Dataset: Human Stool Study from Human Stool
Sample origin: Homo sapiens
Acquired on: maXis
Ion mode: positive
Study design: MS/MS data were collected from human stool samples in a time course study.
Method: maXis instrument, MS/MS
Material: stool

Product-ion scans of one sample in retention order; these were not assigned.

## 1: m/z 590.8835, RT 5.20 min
[102.0711,25%] | [115.0786,7%] | [122.0681,7%] | [124.0846,19%] | [131.0768,6%] | [133.0904,100%] | [144.0814,54%] | [146.0992,14%] | [155.1038,16%] | [166.0935,25%] | [175.1003,10%] | [177.1167,71%] | [178.1212,7%] | [188.1082,18%] | [199.1333,7%] | [221.1434,21%] | [283.1836,7%] | [309.1988,6%] | [391.2030,10%] | [479.2507,8%] | [523.2877,6%] | [551.3182,6%]

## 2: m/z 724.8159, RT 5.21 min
[366.2374,43%] | [384.2535,43%] | [392.9250,65%] | [401.2613,51%] | [429.9481,100%] | [438.2857,86%] | [466.9716,53%] | [475.3115,86%] | [475.9772,44%] | [483.9825,42%] | [512.3336,54%] | [512.6693,46%] | [520.0167,68%] | [520.3499,72%] | [521.0087,73%] | [521.3434,52%] | [548.3637,56%] | [548.7037,89%] | [549.0351,47%] | [549.3633,58%] | [558.0311,45%] | [558.3637,47%]

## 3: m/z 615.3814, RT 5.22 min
[102.0732,10%] | [124.0854,9%] | [131.0761,7%] | [133.0918,100%] | [134.0948,7%] | [144.0821,44%] | [155.1046,13%] | [166.0963,29%] | [175.1038,8%] | [177.1190,73%] | [178.1224,9%] | [188.1104,18%] | [199.1334,5%] | [210.1228,5%] | [221.1469,25%] | [265.1746,6%] | [327.2167,6%] | [355.9043,6%] | [375.2136,5%] | [391.2090,5%] | [437.3001,5%] | [613.3581,6%]

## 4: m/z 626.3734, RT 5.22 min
[133.0912,6%] | [144.0826,7%] | [166.0963,4%] | [177.1184,5%] | [178.1219,1%] | [188.1103,2%] | [199.1012,1%] | [210.1241,1%] | [221.1455,2%] | [265.1776,1%] | [287.1562,1%] | [331.1848,1%] | [435.2370,1%] | [479.2605,1%] | [613.3641,1%] | [623.3622,3%] | [623.8643,3%] | [624.3681,2%] | [626.3736,100%]

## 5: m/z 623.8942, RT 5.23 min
[124.0872,6%] | [133.0910,100%] | [134.0948,9%] | [144.0829,73%] | [166.0963,53%] | [167.0977,7%] | [175.1046,7%] | [177.1191,81%] | [178.1222,10%] | [188.1104,33%] | [199.1035,7%] | [210.1253,10%] | [221.1473,31%] | [232.1374,6%] | [254.1496,6%] | [265.1726,7%] | [287.1601,6%] | [331.1833,7%] | [463.2661,6%] | [540.0236,8%] | [613.3628,7%] | [622.0527,46%]

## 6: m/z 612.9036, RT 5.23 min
[102.0727,12%] | [117.0968,5%] | [124.0862,16%] | [131.0761,8%] | [133.0916,100%] | [134.0950,5%] | [144.0824,37%] | [146.0995,8%] | [155.1057,11%] | [166.0956,22%] | [175.1036,9%] | [177.1189,63%] | [178.1224,5%] | [188.1092,10%] | [190.1271,5%] | [210.1254,8%] | [221.1462,18%] | [392.9274,6%] | [408.9413,5%] | [468.2657,10%] | [479.2616,5%] | [593.3583,6%]

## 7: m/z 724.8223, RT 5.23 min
[138.0959,42%] | [364.2403,45%] | [366.2424,43%] | [379.2516,59%] | [392.9281,92%] | [401.2644,84%] | [429.9531,66%] | [438.2897,100%] | [466.9758,75%] | [475.3121,78%] | [475.9778,47%] | [483.9828,58%] | [512.3401,57%] | [512.6718,88%] | [520.0183,65%] | [520.3502,80%] | [521.0131,80%] | [521.3486,55%] | [548.3731,73%] | [548.7065,50%] | [549.0385,45%] | [549.3672,63%]

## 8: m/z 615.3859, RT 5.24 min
[102.0724,13%] | [124.0863,16%] | [133.0921,100%] | [134.0965,12%] | [144.0840,48%] | [146.1005,8%] | [155.1050,7%] | [166.0977,24%] | [175.1034,7%] | [177.1198,88%] | [178.1234,8%] | [188.1107,11%] | [199.1351,6%] | [221.1487,22%] | [222.1487,6%] | [265.1793,8%] | [310.7083,7%] | [355.9038,10%] | [366.2430,7%] | [437.3011,6%] | [525.3126,7%] | [595.3639,6%]

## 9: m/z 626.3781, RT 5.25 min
[102.0726,1%] | [124.0863,1%] | [133.0923,13%] | [134.0952,1%] | [144.0834,7%] | [155.1070,2%] | [166.0975,6%] | [177.1198,10%] | [178.1225,1%] | [188.1112,3%] | [210.1254,1%] | [221.1478,3%] | [243.1330,1%] | [375.2162,1%] | [391.2084,1%] | [463.2814,1%] | [567.3198,1%] | [613.3701,1%] | [623.3693,4%] | [623.8710,5%] | [624.3728,1%] | [626.3765,100%]

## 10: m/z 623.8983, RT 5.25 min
[102.0748,12%] | [124.0868,20%] | [131.0763,8%] | [133.0922,100%] | [134.0952,7%] | [144.0838,49%] | [146.0997,10%] | [155.1069,17%] | [166.0966,29%] | [175.1072,8%] | [177.1199,74%] | [178.1230,8%] | [188.1104,16%] | [199.1026,6%] | [199.1368,9%] | [210.1247,11%] | [221.1486,20%] | [265.1760,7%] | [466.2557,9%] | [540.0308,12%] | [558.0472,5%] | [622.0573,63%]

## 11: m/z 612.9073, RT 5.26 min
[102.0737,19%] | [124.0868,18%] | [133.0923,100%] | [144.0834,41%] | [155.1052,12%] | [166.0981,37%] | [168.1174,11%] | [177.1198,62%] | [188.1111,17%] | [199.1349,10%] | [221.1473,17%] | [255.1727,11%] | [310.7108,14%] | [344.1890,19%] | [355.9050,10%] | [392.9311,12%] | [409.2790,11%] | [446.9656,11%] | [468.2673,27%] | [469.2748,12%] | [593.3594,21%] | [594.3693,10%]

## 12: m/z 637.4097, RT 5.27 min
[102.0750,12%] | [124.0881,7%] | [131.0791,5%] | [133.0946,100%] | [134.0978,10%] | [144.0858,50%] | [146.1031,6%] | [155.1079,9%] | [166.1003,39%] | [175.1078,6%] | [177.1229,78%] | [178.1264,8%] | [188.1141,16%] | [199.1383,6%] | [210.1276,5%] | [221.1511,21%] | [265.1804,5%] | [287.1624,5%]

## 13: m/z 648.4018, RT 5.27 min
[133.0947,7%] | [134.0989,1%] | [144.0860,6%] | [166.1000,4%] | [177.1230,6%] | [178.1259,1%] | [188.1143,3%] | [210.1297,1%] | [221.1520,2%] | [232.1434,1%] | [243.1315,1%] | [347.1878,1%] | [379.2606,1%] | [401.2783,1%] | [438.3028,1%] | [474.3321,1%] | [475.6629,1%] | [645.3936,3%] | [645.8931,3%] | [646.3958,2%] | [646.8968,1%] | [648.4019,100%]

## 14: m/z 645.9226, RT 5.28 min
[102.0741,7%] | [124.0898,5%] | [131.0784,6%] | [133.0947,100%] | [134.0971,9%] | [144.0857,70%] | [155.1088,9%] | [166.0998,51%] | [177.1225,88%] | [178.1267,8%] | [188.1139,36%] | [199.1078,5%] | [210.1299,16%] | [221.1505,30%] | [232.1429,9%] | [265.1800,9%] | [309.2078,5%] | [375.2222,6%] | [435.2430,5%] | [523.3006,6%] | [569.3434,6%] | [639.3909,7%]

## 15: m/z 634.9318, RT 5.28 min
[102.0748,16%] | [122.0707,4%] | [124.0888,15%] | [131.0776,8%] | [133.0945,100%] | [134.0974,6%] | [144.0858,41%] | [146.1021,9%] | [155.1093,13%] | [166.1004,25%] | [175.1083,7%] | [177.1229,69%] | [178.1264,6%] | [188.1147,10%] | [199.1369,6%] | [210.1298,7%] | [221.1510,23%] | [265.1798,7%] | [331.1935,4%] | [510.2532,6%]

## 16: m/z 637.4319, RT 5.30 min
[102.0776,11%] | [124.0927,7%] | [131.0838,6%] | [133.0990,100%] | [134.1043,5%] | [144.0906,38%] | [146.1086,12%] | [155.1133,8%] | [166.1052,28%] | [175.1118,6%] | [177.1292,59%] | [178.1324,5%] | [188.1201,12%] | [210.1349,4%] | [221.1587,15%] | [287.1722,4%] | [309.2180,4%] | [510.2729,7%] | [523.3259,6%]

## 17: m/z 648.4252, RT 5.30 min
[102.0783,2%] | [124.0922,2%] | [133.0989,14%] | [134.1014,1%] | [144.0903,5%] | [146.1078,2%] | [155.1139,2%] | [166.1053,5%] | [177.1285,9%] | [188.1217,2%] | [210.1352,1%] | [221.1624,3%] | [364.2620,1%] | [366.2672,1%] | [379.2783,1%] | [401.2893,2%] | [474.6857,1%] | [475.3413,2%] | [645.4170,2%] | [645.9189,3%] | [646.4200,1%] | [648.4238,100%]

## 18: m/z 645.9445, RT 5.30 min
[102.0789,20%] | [124.0931,15%] | [131.0836,11%] | [133.0992,100%] | [135.1151,4%] | [144.0913,43%] | [146.1081,14%] | [155.1132,26%] | [166.1053,27%] | [168.1246,6%] | [175.1147,8%] | [177.1289,73%] | [188.1207,24%] | [199.1459,8%] | [210.1361,9%] | [221.1588,23%] | [232.1519,8%] | [243.1678,5%] | [265.1901,7%] | [287.1717,4%] | [309.2198,5%] | [391.2365,5%]

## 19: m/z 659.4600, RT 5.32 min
[102.0799,9%] | [117.1046,4%] | [122.0793,4%] | [124.0957,8%] | [131.0855,6%] | [133.1019,100%] | [134.1046,7%] | [144.0938,53%] | [146.1099,6%] | [155.1164,12%] | [166.1093,38%] | [175.1154,5%] | [177.1324,80%] | [178.1366,9%] | [188.1243,19%] | [210.1398,8%] | [221.1632,23%] | [265.1938,7%] | [287.1780,7%] | [331.2098,5%] | [657.4388,4%]

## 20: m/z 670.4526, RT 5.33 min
[133.1017,6%] | [134.1039,1%] | [144.0936,4%] | [166.1083,4%] | [177.1320,5%] | [178.1357,1%] | [188.1248,2%] | [210.1407,1%] | [221.1632,2%] | [613.4101,1%] | [657.4378,1%] | [667.4426,3%] | [667.9460,3%] | [668.4448,2%] | [668.9522,1%] | [670.4536,100%]

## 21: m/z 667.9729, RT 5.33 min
[102.0799,8%] | [124.0956,7%] | [131.0846,7%] | [133.1018,100%] | [134.1059,10%] | [144.0935,85%] | [146.1131,5%] | [155.1158,7%] | [166.1087,46%] | [177.1324,65%] | [178.1359,6%] | [188.1246,35%] | [210.1397,16%] | [221.1632,25%] | [232.1543,11%] | [254.1705,7%] | [265.1922,9%] | [419.2711,5%] | [437.2852,5%] | [523.3292,5%] | [525.3467,5%] | [657.4411,7%]

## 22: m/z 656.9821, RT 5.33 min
[102.0797,9%] | [117.1048,4%] | [124.0955,6%] | [131.0860,5%] | [133.1016,100%] | [144.0932,38%] | [146.1100,8%] | [155.1167,10%] | [166.1087,24%] | [175.1159,7%] | [177.1325,60%] | [188.1250,12%] | [199.1482,5%] | [221.1641,19%] | [265.1960,4%]

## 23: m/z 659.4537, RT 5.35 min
[102.0786,13%] | [124.0938,8%] | [131.0842,6%] | [133.1002,100%] | [134.1033,7%] | [144.0924,59%] | [146.1078,9%] | [155.1151,8%] | [166.1077,30%] | [175.1149,7%] | [177.1308,75%] | [178.1347,6%] | [188.1227,19%] | [199.1463,6%] | [210.1399,7%] | [219.1463,5%] | [221.1614,26%] | [243.1471,5%] | [265.1928,6%] | [309.2236,5%] | [391.2336,5%] | [657.4346,5%]

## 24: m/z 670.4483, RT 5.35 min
[102.0785,4%] | [124.0943,4%] | [131.0842,2%] | [133.1005,24%] | [134.1035,1%] | [144.0930,8%] | [146.1092,4%] | [155.1156,4%] | [166.1069,4%] | [175.1152,1%] | [177.1310,16%] | [178.1339,2%] | [188.1224,3%] | [199.1452,2%] | [210.1409,2%] | [221.1607,4%] | [232.1522,2%] | [265.1943,1%] | [667.4354,3%] | [667.9410,4%] | [668.4364,2%] | [670.4460,100%]

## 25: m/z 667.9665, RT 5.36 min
[102.0790,20%] | [111.0841,5%] | [124.0939,25%] | [131.0839,9%] | [133.1005,100%] | [134.1025,8%] | [144.0926,33%] | [146.1092,17%] | [155.1153,19%] | [166.1081,25%] | [168.1234,7%] | [175.1144,9%] | [177.1308,70%] | [178.1349,5%] | [188.1225,11%] | [199.1467,10%] | [210.1386,6%] | [221.1602,20%] | [232.1535,6%] | [265.1923,8%] | [309.2217,5%]

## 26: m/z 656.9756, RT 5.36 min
[102.0794,12%] | [124.0952,4%] | [133.1004,100%] | [134.1040,7%] | [144.0919,33%] | [146.1098,5%] | [155.1157,8%] | [166.1076,21%] | [175.1137,7%] | [177.1308,67%] | [178.1343,5%] | [188.1220,14%] | [210.1383,10%] | [221.1614,21%] | [265.1913,5%] | [287.1766,6%] | [331.2090,5%] | [353.2508,4%] | [375.2315,4%] | [466.2914,5%] | [481.3077,6%] | [498.3110,6%]

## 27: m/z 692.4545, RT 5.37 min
[133.0990,7%] | [134.1020,1%] | [144.0911,5%] | [166.1064,5%] | [177.1293,5%] | [178.1320,1%] | [188.1210,2%] | [210.1363,1%] | [221.1590,1%] | [232.1512,1%] | [265.1879,1%] | [689.4449,3%] | [689.9464,2%] | [690.4490,2%] | [692.4556,100%]

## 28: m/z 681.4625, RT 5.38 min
[102.0785,11%] | [117.1027,6%] | [122.0767,5%] | [124.0931,9%] | [131.0832,5%] | [133.0992,100%] | [134.1028,7%] | [144.0907,62%] | [146.1080,6%] | [155.1140,11%] | [166.1058,34%] | [168.1237,4%] | [175.1134,7%] | [177.1291,76%] | [178.1322,6%] | [188.1206,22%] | [199.1447,4%] | [210.1351,11%] | [221.1590,26%] | [265.1887,6%] | [283.2010,5%] | [657.4266,5%]

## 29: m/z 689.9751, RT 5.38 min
[102.0780,7%] | [124.0926,8%] | [131.0829,6%] | [133.0989,100%] | [134.1031,7%] | [144.0910,64%] | [146.1075,6%] | [155.1137,7%] | [166.1052,59%] | [175.1142,7%] | [177.1291,77%] | [178.1326,9%] | [188.1205,23%] | [210.1355,14%] | [221.1595,32%] | [232.1507,10%] | [254.1659,6%] | [265.1884,14%] | [331.2049,6%] | [435.2537,6%] | [511.7102,6%] | [569.3659,6%]

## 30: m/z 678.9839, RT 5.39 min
[102.0784,8%] | [117.1024,4%] | [124.0934,12%] | [131.0833,6%] | [133.0991,100%] | [134.1019,7%] | [144.0907,48%] | [146.1074,10%] | [155.1147,10%] | [166.1054,34%] | [175.1127,11%] | [177.1289,70%] | [178.1317,5%] | [188.1206,13%] | [199.1428,10%] | [210.1351,9%] | [221.1590,20%] | [265.1901,6%] | [287.1730,4%]

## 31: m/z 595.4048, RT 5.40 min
[166.1017,4%] | [343.1968,6%] | [344.2044,15%] | [345.2138,58%] | [346.2162,11%] | [470.3100,100%] | [471.3126,25%] | [472.3143,4%] | [595.4059,59%]

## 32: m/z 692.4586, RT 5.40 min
[102.0781,8%] | [124.0929,10%] | [131.0820,3%] | [133.0986,40%] | [134.1026,3%] | [144.0908,7%] | [146.1073,6%] | [155.1129,10%] | [166.1057,5%] | [168.1229,2%] | [175.1127,3%] | [177.1284,26%] | [178.1336,2%] | [188.1221,3%] | [199.1431,3%] | [210.1339,2%] | [221.1585,5%] | [265.1884,2%] | [689.4430,5%] | [689.9442,3%] | [690.4462,2%] | [692.4531,100%]

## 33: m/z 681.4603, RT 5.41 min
[102.0779,11%] | [124.0920,12%] | [131.0815,10%] | [133.0988,100%] | [134.1016,11%] | [144.0906,56%] | [146.1074,8%] | [155.1129,11%] | [159.1159,5%] | [166.1048,42%] | [175.1115,10%] | [177.1281,64%] | [178.1302,5%] | [188.1198,16%] | [199.1396,6%] | [210.1342,11%] | [221.1585,24%] | [265.1862,8%] | [309.2174,6%] | [375.2305,4%] | [479.2870,4%] | [657.4225,4%]

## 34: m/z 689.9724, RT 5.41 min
[102.0776,32%] | [117.1021,6%] | [124.0927,26%] | [131.0817,6%] | [133.0987,100%] | [134.1030,6%] | [144.0899,16%] | [146.1072,15%] | [155.1136,24%] | [166.1049,14%] | [168.1219,7%] | [175.1119,8%] | [177.1284,59%] | [178.1306,5%] | [188.1208,7%] | [199.1436,12%] | [221.1591,13%] | [265.1876,4%]

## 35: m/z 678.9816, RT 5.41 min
[102.0775,26%] | [124.0919,13%] | [131.0838,7%] | [133.0989,100%] | [134.1014,8%] | [144.0897,50%] | [146.1059,8%] | [155.1135,10%] | [166.1051,29%] | [175.1151,8%] | [177.1286,81%] | [178.1316,7%] | [188.1199,16%] | [199.1423,6%] | [210.1348,9%] | [221.1581,31%] | [232.1535,9%] | [254.1690,6%] | [265.1878,8%] | [569.3671,7%] | [595.4058,6%] | [656.4124,7%]

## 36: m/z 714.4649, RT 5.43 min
[102.0780,1%] | [124.0921,1%] | [131.0828,1%] | [133.0981,9%] | [134.1024,1%] | [144.0896,7%] | [166.1044,6%] | [177.1272,7%] | [178.1323,1%] | [188.1192,3%] | [210.1348,2%] | [221.1575,3%] | [232.1494,1%] | [265.1872,1%] | [375.2302,1%] | [525.3345,1%] | [701.4525,1%] | [711.4546,4%] | [711.9570,3%] | [712.4583,2%] | [712.9578,1%] | [714.4654,100%]

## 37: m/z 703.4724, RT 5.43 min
[102.0781,9%] | [111.0844,5%] | [117.1025,6%] | [124.0919,10%] | [131.0820,6%] | [133.0980,100%] | [134.1015,7%] | [144.0898,54%] | [146.1071,9%] | [155.1121,16%] | [166.1043,44%] | [175.1113,7%] | [177.1276,72%] | [178.1311,9%] | [188.1187,24%] | [210.1334,9%] | [221.1574,22%] | [243.1407,5%] | [265.1854,8%] | [287.1713,4%] | [391.2262,5%] | [701.4491,5%]

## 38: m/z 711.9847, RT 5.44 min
[102.0778,10%] | [117.1028,5%] | [124.0919,5%] | [133.0985,100%] | [134.1014,6%] | [144.0899,54%] | [146.1080,8%] | [155.1126,13%] | [166.1047,52%] | [175.1115,7%] | [177.1279,62%] | [178.1297,8%] | [188.1196,29%] | [199.1413,7%] | [210.1345,15%] | [221.1574,22%] | [232.1494,12%] | [254.1642,7%] | [265.1883,9%] | [309.2152,6%] | [391.2318,6%] | [523.3192,5%]

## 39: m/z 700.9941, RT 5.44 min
[102.0770,9%] | [124.0935,11%] | [131.0819,8%] | [133.0979,100%] | [134.1008,6%] | [144.0901,37%] | [146.1081,5%] | [155.1117,11%] | [166.1044,23%] | [175.1118,6%] | [177.1275,57%] | [178.1308,6%] | [188.1184,17%] | [199.1416,11%] | [210.1326,8%] | [221.1573,24%] | [222.1609,4%] | [265.1899,5%] | [639.4068,4%]

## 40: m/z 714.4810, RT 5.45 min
[102.0770,27%] | [117.1017,5%] | [124.0916,19%] | [131.0817,6%] | [133.0977,100%] | [134.1016,7%] | [144.0894,13%] | [146.1060,15%] | [155.1126,16%] | [166.1039,8%] | [168.1206,9%] | [175.1107,7%] | [177.1273,57%] | [178.1310,6%] | [188.1180,8%] | [199.1421,6%] | [221.1556,13%] | [711.4534,8%] | [711.9572,6%]

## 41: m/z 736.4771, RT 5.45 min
[133.0977,8%] | [134.1020,1%] | [144.0892,7%] | [166.1040,6%] | [175.1104,1%] | [177.1270,6%] | [178.1324,1%] | [188.1189,4%] | [210.1336,2%] | [221.1571,2%] | [222.1611,1%] | [232.1496,1%] | [243.1398,1%] | [254.1634,1%] | [287.1702,1%] | [331.1984,1%] | [481.3026,1%] | [733.4683,5%] | [733.9724,4%] | [734.4736,2%] | [736.4788,100%]

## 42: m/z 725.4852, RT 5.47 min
[102.0768,10%] | [117.1015,6%] | [124.0916,8%] | [131.0820,6%] | [133.0979,100%] | [134.1000,5%] | [144.0893,52%] | [146.1069,5%] | [155.1127,12%] | [166.1043,39%] | [175.1105,8%] | [177.1269,72%] | [178.1300,7%] | [188.1184,20%] | [199.1423,4%] | [210.1338,10%] | [221.1569,25%] | [232.1474,6%] | [265.1857,8%] | [309.2162,6%] | [331.1996,6%] | [481.3012,5%]

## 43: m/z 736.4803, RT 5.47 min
[102.0779,1%] | [117.1029,1%] | [124.0935,1%] | [131.0827,1%] | [133.0981,11%] | [134.1024,1%] | [144.0897,7%] | [146.1069,1%] | [155.1128,1%] | [166.1047,5%] | [175.1113,1%] | [177.1280,8%] | [178.1313,1%] | [188.1192,3%] | [210.1352,1%] | [221.1571,2%] | [232.1507,1%] | [733.4700,4%] | [733.9697,3%] | [734.4755,2%] | [734.9714,1%] | [736.4806,100%]

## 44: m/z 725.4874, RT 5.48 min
[102.0778,11%] | [117.1023,7%] | [122.0741,5%] | [124.0912,7%] | [131.0829,5%] | [133.0980,100%] | [134.1016,7%] | [144.0896,47%] | [146.1062,5%] | [155.1123,11%] | [166.1046,32%] | [175.1127,7%] | [177.1277,64%] | [178.1318,8%] | [188.1201,24%] | [199.1423,5%] | [210.1348,8%] | [221.1573,22%] | [222.1626,5%] | [265.1872,8%] | [429.9724,4%] | [466.6659,5%]

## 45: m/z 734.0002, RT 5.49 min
[102.0774,18%] | [117.1023,6%] | [124.0922,20%] | [131.0835,6%] | [133.0983,100%] | [134.1009,9%] | [144.0903,32%] | [146.1063,17%] | [155.1124,14%] | [166.1039,38%] | [168.1215,7%] | [175.1115,9%] | [177.1278,82%] | [178.1317,6%] | [188.1202,23%] | [199.1422,8%] | [210.1343,15%] | [221.1574,20%] | [232.1484,8%] | [254.1654,4%] | [265.1867,7%] | [613.3998,4%]

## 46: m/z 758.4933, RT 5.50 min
[131.0832,1%] | [133.0981,8%] | [134.1026,1%] | [144.0896,7%] | [166.1048,5%] | [175.1110,1%] | [177.1273,6%] | [178.1313,1%] | [188.1193,3%] | [210.1344,2%] | [221.1576,2%] | [232.1493,1%] | [254.1628,1%] | [265.1871,1%] | [287.1711,1%] | [512.3665,1%] | [701.4544,1%] | [745.4855,1%] | [755.4846,5%] | [755.9892,4%] | [756.4912,2%] | [758.4954,100%]

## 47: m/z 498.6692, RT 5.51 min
[102.0773,39%] | [124.0916,25%] | [131.0825,7%] | [133.0979,100%] | [134.1020,6%] | [144.0893,24%] | [146.1061,17%] | [155.1128,8%] | [166.1044,11%] | [168.1211,8%] | [175.1118,5%] | [177.1275,63%] | [178.1301,8%] | [188.1199,6%] | [221.1569,13%] | [265.1872,5%] | [305.1844,6%] | [349.2138,12%] | [393.2419,13%] | [437.2733,13%] | [481.3042,12%] | [496.9768,6%]

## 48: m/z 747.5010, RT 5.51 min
[102.0775,9%] | [117.1019,6%] | [124.0920,13%] | [131.0818,8%] | [133.0983,100%] | [134.1010,10%] | [144.0896,55%] | [155.1126,10%] | [157.0994,5%] | [166.1040,43%] | [168.1218,5%] | [175.1113,9%] | [177.1277,74%] | [178.1311,10%] | [188.1198,19%] | [199.1425,5%] | [210.1322,10%] | [221.1572,23%] | [232.1491,6%] | [265.1870,6%] | [287.1717,5%] | [744.4680,5%]

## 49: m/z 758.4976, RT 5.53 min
[102.0776,6%] | [124.0926,4%] | [131.0821,3%] | [133.0979,24%] | [134.1015,1%] | [144.0902,8%] | [146.1072,3%] | [155.1130,5%] | [166.1043,6%] | [168.1210,2%] | [175.1114,2%] | [177.1274,21%] | [178.1319,1%] | [188.1199,5%] | [199.1407,2%] | [210.1348,3%] | [221.1572,5%] | [232.1488,1%] | [755.4854,5%] | [755.9867,4%] | [756.4844,2%] | [758.4938,100%]

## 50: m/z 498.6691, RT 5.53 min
[102.0779,33%] | [124.0924,28%] | [131.0815,6%] | [133.0980,100%] | [134.1006,9%] | [144.0894,28%] | [146.1068,17%] | [155.1120,8%] | [166.1047,9%] | [168.1202,5%] | [177.1271,54%] | [188.1195,5%] | [190.1353,7%] | [221.1577,14%] | [305.1797,8%] | [347.1960,5%] | [349.2126,10%] | [375.2282,4%] | [393.2419,9%] | [437.2734,10%] | [481.3010,10%] | [496.9799,7%]

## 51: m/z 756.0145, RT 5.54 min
[102.0775,25%] | [117.1029,8%] | [124.0920,20%] | [131.0816,4%] | [133.0983,100%] | [134.1010,5%] | [144.0900,21%] | [146.1062,16%] | [155.1127,20%] | [166.1036,16%] | [168.1207,5%] | [175.1121,7%] | [177.1281,60%] | [178.1298,6%] | [188.1193,7%] | [199.1425,7%] | [210.1347,5%] | [221.1570,15%] | [232.1494,6%] | [265.1884,6%]

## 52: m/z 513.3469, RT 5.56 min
[102.0777,35%] | [124.0921,21%] | [131.0808,5%] | [133.0986,100%] | [134.1023,5%] | [144.0896,24%] | [146.1069,21%] | [155.1131,7%] | [166.1043,17%] | [168.1209,7%] | [175.1126,5%] | [177.1281,62%] | [188.1185,4%] | [221.1578,16%] | [287.1703,5%] | [305.1849,5%] | [349.2142,13%] | [393.2420,10%] | [437.2733,12%] | [481.3027,9%] | [511.3195,12%] | [511.6529,6%]

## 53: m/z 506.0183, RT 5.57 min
[102.0775,47%] | [111.0841,7%] | [117.1035,4%] | [124.0921,26%] | [133.0983,100%] | [134.1018,9%] | [144.0905,8%] | [146.1069,11%] | [155.1129,8%] | [175.1119,5%] | [177.1284,38%] | [221.1585,7%]

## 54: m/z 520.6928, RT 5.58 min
[102.0777,44%] | [111.0832,6%] | [124.0921,31%] | [133.0984,100%] | [134.1009,6%] | [144.0896,7%] | [146.1069,18%] | [155.1127,13%] | [177.1277,41%] | [178.1310,4%] | [221.1562,5%]

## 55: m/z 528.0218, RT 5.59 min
[102.0777,40%] | [124.0917,31%] | [131.0817,6%] | [133.0983,100%] | [134.1010,7%] | [144.0900,36%] | [146.1069,23%] | [155.1126,9%] | [166.1047,16%] | [168.1212,9%] | [175.1124,6%] | [177.1279,75%] | [178.1305,6%] | [221.1572,18%] | [305.1825,6%] | [349.2141,10%] | [393.2439,14%] | [437.2731,12%] | [481.3041,12%] | [525.3332,11%] | [525.9961,14%] | [526.3322,13%]

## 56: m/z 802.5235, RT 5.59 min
[133.0983,12%] | [134.1007,1%] | [144.0892,11%] | [166.1046,8%] | [175.1113,1%] | [177.1275,9%] | [178.1306,1%] | [188.1194,4%] | [210.1332,3%] | [221.1562,2%] | [232.1494,2%] | [254.1646,2%] | [265.1880,1%] | [276.1802,1%] | [309.2186,1%] | [655.4041,1%] | [701.4548,1%] | [799.5115,5%] | [800.0161,5%] | [800.5256,3%] | [801.0184,2%] | [802.5255,100%]

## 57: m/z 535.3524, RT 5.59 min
[102.0777,20%] | [124.0918,13%] | [131.0726,7%] | [133.0982,100%] | [134.1011,8%] | [137.0750,6%] | [144.0896,50%] | [146.1065,10%] | [152.0725,7%] | [155.1131,5%] | [166.1044,29%] | [174.0871,12%] | [177.1277,71%] | [188.1195,15%] | [196.1017,10%] | [210.1338,8%] | [221.1568,22%] | [331.2009,6%] | [375.2322,7%] | [393.2431,6%] | [437.2748,5%] | [481.3052,7%]

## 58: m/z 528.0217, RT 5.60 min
[102.0772,45%] | [124.0917,33%] | [131.0815,7%] | [133.0978,100%] | [144.0887,36%] | [146.1059,22%] | [155.1120,10%] | [166.1044,13%] | [168.1210,9%] | [175.1116,6%] | [177.1274,61%] | [178.1304,7%] | [188.1182,10%] | [190.1357,6%] | [221.1566,14%] | [349.2128,11%] | [393.2405,12%] | [437.2722,11%] | [481.3033,11%] | [525.3322,11%] | [525.9937,8%] | [526.3301,9%]

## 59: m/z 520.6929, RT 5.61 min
[102.0774,57%] | [111.0831,6%] | [124.0921,30%] | [131.0806,4%] | [133.0980,100%] | [134.1001,6%] | [144.0878,6%] | [146.1058,20%] | [155.1121,14%] | [166.1036,5%] | [175.1106,5%] | [177.1275,43%] | [178.1304,5%] | [221.1576,5%]

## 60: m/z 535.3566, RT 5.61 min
[102.0775,43%] | [124.0918,27%] | [131.0804,4%] | [133.0978,100%] | [134.1009,9%] | [144.0894,12%] | [146.1061,15%] | [155.1123,16%] | [166.1042,8%] | [175.1121,4%] | [177.1273,47%] | [178.1306,4%] | [221.1562,6%]

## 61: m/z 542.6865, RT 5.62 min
[102.0772,33%] | [124.0920,25%] | [133.0979,100%] | [134.1019,8%] | [144.0894,32%] | [146.1064,20%] | [155.1123,11%] | [166.1043,15%] | [168.1211,7%] | [177.1277,65%] | [178.1308,6%] | [188.1187,7%] | [221.1573,16%] | [287.1709,5%] | [305.1828,5%] | [349.2122,9%] | [393.2423,14%] | [437.2719,10%] | [481.3027,7%] | [525.3339,11%] | [540.6708,11%] | [541.0078,12%]

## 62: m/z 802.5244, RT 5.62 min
[102.0766,16%] | [113.0701,5%] | [124.0926,17%] | [131.0812,6%] | [133.0978,79%] | [144.0882,11%] | [146.1069,9%] | [155.1121,21%] | [159.1152,4%] | [166.1044,12%] | [175.1118,9%] | [177.1272,49%] | [178.1303,7%] | [188.1193,7%] | [199.1421,6%] | [210.1309,5%] | [221.1571,11%] | [265.1856,5%] | [799.5080,6%] | [800.0186,7%] | [800.5231,5%] | [802.5226,100%]

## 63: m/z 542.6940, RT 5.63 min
[102.0764,41%] | [124.0907,35%] | [131.0801,5%] | [133.0968,100%] | [134.1005,8%] | [144.0884,27%] | [146.1051,16%] | [155.1112,10%] | [166.1030,15%] | [168.1193,6%] | [177.1261,66%] | [188.1176,6%] | [221.1554,14%] | [265.1818,5%] | [305.1801,5%] | [349.2092,9%] | [393.2386,9%] | [437.2686,11%] | [481.2995,9%] | [525.3304,9%] | [540.6667,9%] | [541.0030,6%]
